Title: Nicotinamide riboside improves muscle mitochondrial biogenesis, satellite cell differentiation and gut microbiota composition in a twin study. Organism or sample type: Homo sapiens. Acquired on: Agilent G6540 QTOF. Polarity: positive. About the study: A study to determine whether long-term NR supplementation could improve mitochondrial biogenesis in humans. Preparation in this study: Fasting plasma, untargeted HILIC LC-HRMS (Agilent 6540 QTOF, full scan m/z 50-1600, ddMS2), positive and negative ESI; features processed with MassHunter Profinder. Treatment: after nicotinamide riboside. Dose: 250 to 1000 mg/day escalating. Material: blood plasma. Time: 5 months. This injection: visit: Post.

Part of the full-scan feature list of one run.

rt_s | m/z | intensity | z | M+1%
389 | 203.065 | 6.8e2 | - | -
389 | 892.479 | 6.4e2 | - | -
389 | 787.953 | 6.3e2 | 1 | 45
389 | 1090.951 | 6.1e2 | - | -
389 | 1058.010 | 5.9e2 | - | -
389 | 311.313 | 4.5e2 | - | -
389 | 234.012 | 4.4e2 | - | -
389 | 279.158 | 3.9e2 | - | -
390 | 232.014 | 7.4e2 | - | -
390 | 273.040 | 5.9e2 | - | -
390 | 875.511 | 5.5e2 | - | -
390 | 1060.514 | 5.0e2 | - | -
390 | 122.055 | 4.9e2 | - | -
390 | 1460.946 | 4.0e2 | - | -
390 | 713.001 | 8.0e2 | - | -
390 | 381.986 | 7.6e2 | - | -
390 | 516.102 | 4.8e2 | - | -
390 | 171.149 | 4.8e2 | - | -
390 | 1113.935 | 4.5e2 | 1 | 69
390 | 675.676 | 4.1e2 | - | -
391 | 367.992 | 1.7e3 | - | -
391 | 487.952 | 1.2e3 | - | -
391 | 735.983 | 9.3e2 | - | -
391 | 382.997 | 5.1e2 | - | -
391 | 365.348 | 4.0e2 | - | -
392 | 425.363 | 4.9e2 | - | -
392 | 223.989 | 4.1e2 | - | -
392 | 493.063 | 1.8e3 | - | -
392 | 494.070 | 1.3e3 | 1 | 26
392 | 208.133 | 5.7e2 | - | -
392 | 198.160 | 5.7e2 | - | -
392 | 125.071 | 4.4e2 | - | -
393 | 521.106 | 2.3e3 | - | -
393 | 198.085 | 2.2e3 | - | -
393 | 867.114 | 2.0e3 | - | -
393 | 868.118 | 1.8e3 | 1 | 47
393 | 544.094 | 1.5e3 | - | -
393 | 70.065 | 1.4e3 | - | -
393 | 116.071 | 1.3e3 | - | -
393 | 889.100 | 1.1e3 | 1 | 78
393 | 114.055 | 9.4e2 | - | -
393 | 839.072 | 8.6e2 | - | -
393 | 707.490 | 5.2e2 | - | -
393 | 133.098 | 4.2e2 | - | -
393 | 264.120 | 1.9e3 | - | -
393 | 543.087 | 8.5e2 | - | -
393 | 866.110 | 7.3e2 | - | -
393 | 217.155 | 6.5e2 | - | -
393 | 1080.976 | 5.9e2 | - | -
393 | 156.111 | 5.6e2 | - | -
394 | 219.097 | 1.8e3 | - | -
394 | 436.341 | 6.8e2 | - | -
394 | 1081.989 | 6.5e2 | 1 | 103
394 | 469.391 | 4.2e2 | - | -
395 | 167.013 | 3.8e2 | - | -
395 | 353.135 | 1.9e3 | - | -
395 | 487.946 | 8.3e2 | - | -
395 | 390.980 | 7.2e2 | - | -
395 | 787.946 | 6.5e2 | - | -
395 | 468.093 | 4.7e2 | - | -
395 | 679.509 | 4.3e2 | - | -
395 | 223.992 | 4.2e2 | - | -
395 | 513.417 | 4.0e2 | - | -
396 | 284.295 | 1.3e3 | - | -
396 | 786.965 | 5.1e2 | - | -
396 | 165.111 | 5.0e2 | - | -
396 | 365.106 | 4.6e2 | - | -
396 | 384.401 | 4.5e2 | - | -
396 | 808.923 | 4.1e2 | - | -
396 | 380.337 | 9.0e2 | - | -
396 | 487.952 | 8.9e2 | - | -
396 | 383.985 | 4.3e2 | - | -
397 | 428.337 | 6.2e2 | - | -
397 | 312.326 | 5.4e2 | - | -
397 | 317.057 | 5.0e2 | - | -
397 | 486.958 | 4.5e2 | - | -
397 | 358.093 | 4.2e2 | - | -
398 | 185.128 | 4.0e2 | - | -
398 | 243.288 | 7.0e2 | - | -
398 | 748.964 | 5.8e2 | - | -
398 | 363.309 | 4.3e2 | - | -
398 | 742.001 | 3.8e2 | - | -
399 | 123.085 | 1.2e3 | - | -
399 | 193.141 | 6.5e2 | - | -
399 | 1070.984 | 6.1e2 | - | -
399 | 141.958 | 5.0e2 | - | -
399 | 377.326 | 4.4e2 | - | -
399 | 316.320 | 4.4e2 | - | -
400 | 436.343 | 9.7e2 | - | -
400 | 244.190 | 7.8e2 | - | -
400 | 725.979 | 4.7e2 | - | -
400 | 389.973 | 7.0e2 | - | -
400 | 740.995 | 6.7e2 | - | -
400 | 400.980 | 4.2e2 | - | -
401 | 395.355 | 7.5e2 | - | -
401 | 152.118 | 6.6e2 | - | -
401 | 226.182 | 5.7e2 | - | -
401 | 156.114 | 4.5e2 | - | -
401 | 745.956 | 4.4e2 | - | -
401 | 227.154 | 4.7e2 | - | -
